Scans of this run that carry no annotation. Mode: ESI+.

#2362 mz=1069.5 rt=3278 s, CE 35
669.4 30
798.2 5
940.6 3
954.6 7
964.4 3
980.6 10
997.6 19
998.6 14
1023.6 5
1025.0 11
1025.6 55
1039.6 3
1041.6 100
1050.9 10
1051.6 43
1052.6 10

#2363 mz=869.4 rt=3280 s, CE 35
669.4 51
693.5 7
723.3 12
754.8 7
798.5 100
809.5 3
822.5 4
824.7 4
839.4 25
849.1 6
850.4 10
851.2 22
852.3 8

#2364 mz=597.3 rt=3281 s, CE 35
339.2 7
343.2 30
368.1 9
483.0 20
484.0 11
503.0 18
526.3 11
537.1 11
537.9 10
552.9 12
554.3 79
555.7 12
558.9 7
561.0 19
567.3 64
577.0 21
578.9 100
579.8 29

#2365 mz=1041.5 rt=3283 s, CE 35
665.4 24
669.4 33
695.4 23
798.6 5
812.6 6
824.6 6
926.9 4
928.6 8
954.6 13
970.6 7
980.5 13
997.3 7
998.5 24
1005.1 5
1011.5 100
1022.9 16
1023.7 28
1024.8 5

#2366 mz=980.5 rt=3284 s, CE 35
343.2 7
466.3 5
669.3 100
777.5 5
798.6 16
865.8 7
943.9 12
945.0 5
950.5 5
952.5 9
953.9 5
958.3 5
959.1 5
960.0 8
962.0 15
962.9 11
963.7 7
965.9 6

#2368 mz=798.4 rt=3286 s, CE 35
343.3 3
597.5 3
669.4 100
770.4 26
779.8 5
780.4 10
781.4 12

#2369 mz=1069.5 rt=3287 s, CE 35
669.3 35
780.5 4
798.5 4
897.4 3
940.7 4
954.4 7
980.4 7
997.5 16
998.7 18
1023.7 6
1024.7 7
1025.6 65
1039.6 4
1041.0 5
1041.6 100
1051.2 38
1051.8 24
1052.6 10

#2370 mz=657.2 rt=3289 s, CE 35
204.1 22
274.1 12
292.1 7
366.2 60
521.1 9
542.9 7
562.7 7
563.3 9
611.1 12
612.3 10
620.6 8
621.3 13
637.0 13
637.8 6
638.9 100
640.3 7
648.8 7
656.9 6

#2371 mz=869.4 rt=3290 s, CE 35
669.4 45
693.4 6
723.5 14
754.8 5
798.4 100
822.9 4
833.1 6
839.4 18
848.8 5
850.7 15
851.5 12
852.6 8

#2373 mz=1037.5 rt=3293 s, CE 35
571.4 17
642.2 11
664.4 12
699.5 36
711.5 12
809.6 12
810.5 31
873.4 16
874.4 22
891.5 47
909.5 14
923.2 17
990.8 11
1000.8 12
1017.2 15
1019.0 100
1019.8 41
1020.7 65

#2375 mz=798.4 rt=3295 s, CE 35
343.2 3
669.4 100
753.5 4
770.4 26
780.2 11
781.4 11

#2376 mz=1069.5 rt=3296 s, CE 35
669.3 32
780.4 4
798.5 5
940.5 4
954.6 4
980.4 6
997.5 16
998.5 13
1011.6 3
1023.5 6
1025.2 19
1025.8 41
1034.5 5
1041.6 100
1051.0 21
1051.7 47
1052.6 13

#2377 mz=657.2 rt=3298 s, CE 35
204.1 20
274.1 10
292.0 7
366.1 49
521.1 13
542.9 15
563.2 12
585.2 6
597.9 10
611.0 8
612.1 5
613.2 13
616.2 5
618.7 5
620.6 10
621.3 9
636.9 16
638.9 100

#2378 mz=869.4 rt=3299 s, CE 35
669.4 41
693.4 6
723.5 13
733.0 4
754.8 3
798.4 100
809.9 4
822.4 3
833.0 5
839.5 25
849.0 6
850.9 17
851.7 8
852.7 5

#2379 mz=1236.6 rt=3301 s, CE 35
601.2 13
648.3 24
747.4 14
761.0 14
816.2 11
860.6 14
892.4 22
991.5 57
1006.6 29
1062.4 11
1072.5 19
1090.4 100
1108.6 19
1123.7 12
1172.1 19
1201.1 10
1203.6 10
1218.5 42

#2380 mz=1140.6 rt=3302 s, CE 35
669.5 67
693.5 27
723.6 25
798.4 21
937.5 8
980.8 7
999.4 12
1025.6 15
1041.7 12
1051.7 7
1069.6 66
1093.0 9
1096.6 17
1110.7 100
1121.7 22
1122.6 32
1123.6 17
1124.5 7

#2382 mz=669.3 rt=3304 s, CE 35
326.3 8
327.1 15
343.2 32
394.2 5
458.2 6
466.3 20
554.5 20
571.4 22
597.3 100
609.4 5
624.3 6
625.3 7
633.1 7
634.3 7
639.3 12
641.5 13
651.2 32
652.4 33

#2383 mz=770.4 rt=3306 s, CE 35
669.4 100
752.1 8
753.3 4

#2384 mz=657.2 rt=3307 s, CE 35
204.1 13
274.1 7
292.2 6
366.2 38
521.1 8
526.8 4
542.8 12
563.0 13
597.7 8
598.9 5
611.0 7
612.0 5
613.2 7
620.9 15
637.1 8
638.9 100
640.2 6
657.1 5

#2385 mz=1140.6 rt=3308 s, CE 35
669.4 45
693.4 10
723.4 22
798.4 11
999.7 11
1025.9 13
1041.6 10
1069.4 57
1094.8 8
1096.7 22
1098.7 8
1104.1 8
1110.6 100
1113.0 7
1116.3 7
1121.9 27
1122.8 29
1123.9 15

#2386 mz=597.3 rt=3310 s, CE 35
229.2 9
343.3 29
368.3 13
482.9 18
484.3 10
503.0 12
525.0 7
526.4 10
537.4 9
539.2 7
553.0 13
554.4 100
561.0 19
567.3 71
577.1 16
578.4 12
579.1 80
580.1 31

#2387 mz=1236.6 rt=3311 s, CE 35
601.4 16
747.4 28
761.3 31
860.4 31
892.4 26
893.7 14
991.5 42
1006.6 27
1072.6 17
1089.9 21
1090.6 100
1108.4 19
1192.6 21
1209.0 36
1215.9 14
1217.8 19
1218.6 64
1219.7 15

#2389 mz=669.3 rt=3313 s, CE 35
326.3 6
327.1 15
343.2 30
466.3 21
554.4 15
571.4 21
597.5 100
610.2 6
624.4 9
625.5 6
627.4 5
634.2 6
635.3 6
639.2 10
641.4 10
650.8 14
651.5 21
652.4 28

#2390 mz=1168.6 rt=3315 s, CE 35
669.4 14
798.6 3
1025.5 3
1041.7 5
1051.5 3
1069.6 41
1123.9 4
1124.8 5
1140.6 100
1150.7 6
1151.6 4

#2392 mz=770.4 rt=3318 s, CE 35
669.3 100
752.2 6
753.4 4

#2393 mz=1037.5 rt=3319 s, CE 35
571.3 27
664.3 23
699.4 35
711.4 24
716.2 15
728.3 17
810.5 33
873.4 16
874.4 23
891.6 37
901.1 17
909.4 14
1001.5 14
1016.6 13
1017.5 14
1018.6 41
1019.5 100
1020.7 88

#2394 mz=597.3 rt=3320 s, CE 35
343.3 30
468.9 7
483.0 16
484.1 9
503.1 14
526.5 13
537.3 16
551.0 9
553.2 12
554.4 97
558.9 8
561.1 21
562.2 8
567.4 56
577.1 18
578.3 18
579.1 100
580.1 21

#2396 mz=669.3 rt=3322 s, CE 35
326.3 5
327.3 12
343.2 33
394.2 5
466.2 26
553.3 5
554.4 14
571.4 18
597.4 100
624.4 7
627.4 5
634.2 8
635.3 6
639.4 9
641.3 15
650.8 23
651.7 20
652.4 31

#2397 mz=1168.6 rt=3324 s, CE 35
669.4 12
1051.5 3
1069.6 40
1124.7 4
1140.6 100
1150.5 5
1151.7 5

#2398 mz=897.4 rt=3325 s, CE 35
669.3 39
797.9 11
798.5 100
868.9 3
869.6 34
878.4 4
879.0 6
879.6 6
880.5 5

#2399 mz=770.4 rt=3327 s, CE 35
669.4 100
752.1 5
753.4 4

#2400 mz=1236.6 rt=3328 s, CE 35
571.6 13
601.3 14
636.4 12
648.3 20
700.4 11
747.5 25
761.5 37
860.4 42
892.5 18
991.5 69
1006.5 44
1072.7 13
1090.6 100
1192.8 11
1200.7 19
1216.0 11
1218.3 26
1219.8 15

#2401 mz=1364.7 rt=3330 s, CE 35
1006.6 4
1019.8 4
1102.6 6
1200.7 8
1201.6 6
1218.0 5
1218.8 9
1299.7 10
1301.1 3
1328.7 5
1329.8 13
1346.0 25
1346.9 87
1347.8 100

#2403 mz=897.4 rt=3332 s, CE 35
669.4 29
798.4 100
869.5 38
878.4 3
879.3 9

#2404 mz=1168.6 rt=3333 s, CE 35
669.4 15
798.3 3
1025.7 3
1041.5 5
1051.7 3
1069.5 47
1122.4 3
1140.7 100
1150.0 6
1150.8 6
1151.6 4

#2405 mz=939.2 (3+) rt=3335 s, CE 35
585.0 60
669.5 62
677.1 49
765.5 45
1069.6 64
1074.8 54
1091.3 45
1168.5 80
1169.5 47
1171.4 45
1236.7 100
1237.5 88
1281.7 64
1285.9 48
1335.6 53
1352.8 64
1353.8 49
1451.8 90

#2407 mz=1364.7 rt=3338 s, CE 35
747.5 3
1101.6 5
1200.6 6
1201.7 4
1218.7 10
1299.7 9
1300.6 7
1328.8 5
1329.9 5
1345.8 10
1346.7 57
1347.7 100

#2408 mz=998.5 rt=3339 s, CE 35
669.4 27
897.5 3
952.3 3
953.2 3
954.6 65
962.1 4
967.5 5
970.5 22
979.6 8
980.6 100
981.6 3

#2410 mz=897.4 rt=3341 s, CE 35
669.4 34
798.4 100
869.5 35
878.3 4
879.3 12
880.5 3

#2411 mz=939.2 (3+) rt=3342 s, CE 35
535.4 38
669.5 64
677.1 42
765.4 44
893.5 50
1006.5 35
1074.4 58
1090.6 44
1091.5 35
1168.6 74
1169.9 40
1236.6 100
1237.4 67
1281.8 39
1335.5 39
1352.7 49
1353.7 36
1451.8 70

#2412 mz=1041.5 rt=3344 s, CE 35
597.5 5
665.5 22
669.4 47
695.4 30
798.5 7
824.5 9
928.6 10
953.8 7
954.7 16
980.6 21
997.3 14
998.6 25
1005.5 5
1011.1 12
1011.7 100
1023.0 25
1023.7 16
1024.7 11

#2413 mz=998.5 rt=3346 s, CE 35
669.4 25
926.7 3
952.4 3
953.9 12
954.5 50
967.8 4
970.6 14
980.5 100
981.6 3

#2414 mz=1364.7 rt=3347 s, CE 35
1101.4 3
1102.1 5
1119.5 3
1200.5 5
1201.5 7
1218.7 11
1299.7 10
1300.7 7
1328.8 7
1329.7 8
1345.4 3
1346.7 66
1347.7 100

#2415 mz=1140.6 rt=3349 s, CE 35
669.3 44
693.4 19
723.5 26
798.2 7
836.7 5
1025.5 9
1041.7 11
1065.5 8
1069.6 63
1093.6 7
1095.6 6
1096.6 11
1109.9 7
1110.7 100
1118.3 5
1122.0 38
1122.8 16
1123.6 19

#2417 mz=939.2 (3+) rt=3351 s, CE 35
584.9 44
669.4 63
677.2 44
765.4 48
893.6 41
921.9 36
1074.5 61
1090.9 45
1168.6 68
1169.6 41
1236.9 100
1237.8 57
1281.6 41
1335.5 44
1352.7 42
1353.8 40
1451.9 50
1452.8 38

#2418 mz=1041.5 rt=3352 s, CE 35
665.5 21
668.8 5
669.4 37
695.5 23
798.5 8
928.7 11
954.5 14
967.5 5
980.5 21
993.8 4
997.4 14
998.5 18
1003.1 5
1007.1 4
1011.6 100
1022.6 11
1023.5 19
1024.6 14

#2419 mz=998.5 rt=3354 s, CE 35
669.5 20
798.4 3
952.4 3
954.5 65
962.1 4
967.5 4
968.6 5
970.6 16
979.7 12
980.5 100
981.7 4

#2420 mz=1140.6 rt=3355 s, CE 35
669.3 54
693.4 30
723.5 33
798.4 23
999.4 9
1025.5 12
1051.7 12
1052.5 7
1069.5 87
1093.8 12
1096.6 22
1105.4 8
1110.6 100
1112.7 11
1121.9 50
1122.8 24
1123.7 14
1127.6 10

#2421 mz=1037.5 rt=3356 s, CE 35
553.4 18
571.5 32
614.4 12
699.4 40
810.4 56
846.5 11
856.4 15
873.6 16
874.4 33
891.5 41
909.2 22
922.9 27
992.9 15
998.9 20
1017.0 15
1018.8 59
1019.5 100
1020.6 70

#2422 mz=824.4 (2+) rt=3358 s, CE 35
636.3 17
674.2 27
687.9 19
709.8 42
732.4 26
733.1 26
765.2 49
777.8 32
787.9 44
804.0 20
805.6 76
806.4 100
893.7 31
1006.6 25
1135.5 21
1236.5 21
1237.8 20
1402.7 18

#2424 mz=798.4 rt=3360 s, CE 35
343.2 4
669.4 100
753.4 3
770.5 25
779.6 5
780.4 11
781.4 11

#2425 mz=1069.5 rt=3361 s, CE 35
669.4 42
798.4 6
940.6 5
954.6 8
964.5 4
980.7 8
997.6 20
998.6 17
1011.9 4
1023.7 5
1024.8 8
1025.6 80
1032.9 5
1041.1 11
1041.8 100
1050.9 15
1051.6 71
1052.7 12

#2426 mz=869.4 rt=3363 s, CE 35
669.4 44
693.5 6
723.5 16
754.8 7
798.3 100
809.6 4
822.6 6
830.7 3
832.8 4
839.5 21
849.2 5
851.0 24
851.7 4
852.5 11

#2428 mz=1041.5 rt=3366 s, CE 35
665.6 22
669.4 44
695.4 33
798.7 8
824.5 9
928.3 11
954.5 15
970.6 5
980.6 19
994.6 7
997.6 19
998.7 19
1005.0 5
1011.6 100
1013.0 7
1023.1 29
1023.7 17
1024.6 12

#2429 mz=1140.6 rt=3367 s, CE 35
597.3 10
669.4 58
693.5 31
723.4 21
880.5 8
999.7 12
1025.2 11
1025.9 9
1041.7 13
1069.7 56
1093.7 14
1096.7 19
1103.9 11
1109.9 8
1110.6 100
1121.9 26
1122.6 29
1123.8 24

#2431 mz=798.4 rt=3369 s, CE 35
343.3 4
669.3 100
683.7 3
753.5 5
770.4 26
780.4 13
781.4 12

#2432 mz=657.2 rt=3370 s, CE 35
204.0 34
274.1 9
292.0 11
366.2 69
521.1 13
543.1 19
562.8 16
583.2 7
594.7 7
597.1 7
611.0 8
612.3 9
613.0 12
621.2 25
636.8 15
637.7 7
638.8 100
639.8 11

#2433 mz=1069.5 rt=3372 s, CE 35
669.5 28
798.5 6
954.6 7
980.5 9
997.6 18
998.5 10
1007.8 4
1011.5 3
1023.5 7
1025.5 62
1032.8 4
1034.7 4
1041.6 100
1050.9 15
1051.6 47
1052.8 15

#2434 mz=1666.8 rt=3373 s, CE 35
829.7 28
991.6 29
1087.2 23
1190.7 33
1439.6 21
1456.0 38
1485.4 49
1507.9 38
1520.4 88
1569.6 34
1597.2 42
1599.9 24
1602.0 100
1604.4 93
1617.4 77
1626.1 29
1647.9 90
1648.8 20

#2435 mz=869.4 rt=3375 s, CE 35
669.3 48
693.4 7
723.5 17
732.9 5
753.6 3
755.1 8
797.8 9
798.5 100
809.8 3
822.8 6
832.5 4
833.4 9
839.5 28
848.7 6
850.8 17
851.6 12
852.6 7

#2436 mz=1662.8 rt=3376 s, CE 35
991.9 30
1419.6 21
1433.8 21
1454.4 25
1470.6 29
1484.7 29
1517.5 35
1525.6 37
1557.0 23
1583.4 79
1595.4 22
1599.7 22
1622.9 100
1627.6 30
1636.0 93
1644.2 25
1645.3 24
1645.9 44

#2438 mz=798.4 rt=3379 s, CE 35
343.2 3
669.4 100
753.5 4
770.4 25
780.3 15
781.4 11

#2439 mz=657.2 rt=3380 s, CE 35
204.1 26
274.1 11
292.1 11
366.0 74
521.1 21
542.9 17
555.1 7
556.4 9
563.2 15
595.2 8
597.9 10
612.2 8
613.1 7
620.9 29
637.1 23
638.1 14
638.9 100
639.6 35

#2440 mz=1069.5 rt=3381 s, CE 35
669.4 26
798.4 6
897.3 4
954.6 5
980.8 7
997.5 14
998.6 10
1023.6 5
1024.9 10
1025.6 54
1039.5 4
1041.5 100
1050.8 10
1051.6 43
1052.6 14

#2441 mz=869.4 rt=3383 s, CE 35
343.3 3
669.4 43
693.5 4
723.4 14
732.9 4
754.9 7
798.4 100
809.7 3
822.6 3
833.0 7
833.8 3
839.1 4
839.7 19
849.1 3
851.0 26
852.4 7

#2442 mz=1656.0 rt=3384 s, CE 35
644.3 39
654.5 63
690.9 60
849.4 58
919.6 45
939.7 46
1339.7 100
1357.3 39
1425.7 54
1528.0 49
1541.2 66
1542.6 38
1587.3 77
1592.0 49
1611.4 41
1620.1 96
1633.7 67
1638.7 83

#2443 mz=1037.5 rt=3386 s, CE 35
571.2 28
699.4 43
711.5 17
715.9 14
728.5 23
810.5 25
891.5 59
900.8 16
909.3 17
922.9 17
957.0 12
997.1 14
1001.1 35
1001.8 16
1018.5 29
1019.3 91
1020.4 100
1021.3 14

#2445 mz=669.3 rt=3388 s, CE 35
326.5 7
327.3 13
343.2 34
466.3 20
553.4 6
554.4 18
555.3 5
571.4 20
597.4 100
624.6 14
633.0 7
634.3 8
635.4 6
639.4 7
641.5 13
650.4 7
651.2 34
652.3 34

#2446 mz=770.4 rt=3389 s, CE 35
669.4 100
752.2 7
753.4 4

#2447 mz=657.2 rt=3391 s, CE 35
204.1 21
274.1 12
292.3 8
366.1 57
521.1 10
543.0 15
562.3 6
563.2 12
571.8 5
597.9 8
612.5 5
613.1 8
619.0 6
621.1 19
629.1 5
637.0 11
638.9 100
640.0 8

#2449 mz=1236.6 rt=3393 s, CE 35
636.2 18
648.5 16
747.2 15
761.5 28
860.6 15
892.4 18
973.4 9
991.5 48
1006.6 28
1054.3 11
1090.5 100
1108.3 12
1192.6 21
1199.8 12
1215.4 9
1217.8 10
1218.6 23
1219.7 16

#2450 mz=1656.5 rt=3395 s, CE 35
539.7 43
610.3 20
1268.6 38
1331.5 23
1427.8 30
1515.7 22
1522.3 30
1542.7 67
1571.4 21
1583.2 88
1594.1 24
1605.6 100
1607.7 87
1616.0 20
1631.4 56
1634.9 51
1638.2 20
1639.1 39

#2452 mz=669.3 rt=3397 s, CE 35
327.2 16
343.2 28
466.2 23
530.3 6
553.4 7
554.4 15
571.5 16
597.4 100
610.4 5
624.4 8
627.4 7
633.2 7
634.4 7
639.5 9
641.4 13
650.6 10
651.3 23
652.4 33

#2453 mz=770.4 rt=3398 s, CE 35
669.4 100
751.6 5
752.4 7
753.4 4

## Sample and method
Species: Homo sapiens
Instrument: Thermo LTQ XL
Fraction: gel slice 6
Treatment: exercise on treadmill
Material: sweat
Method: gel loaded with 175ug_Peptide
This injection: chromatography: Reversed phase; Easy-Spray PepMap 50µm x 150µm, 100Å, 2µm
Dataset: The in-gel proteomic characterization of exercise-induced sweat - (part III)
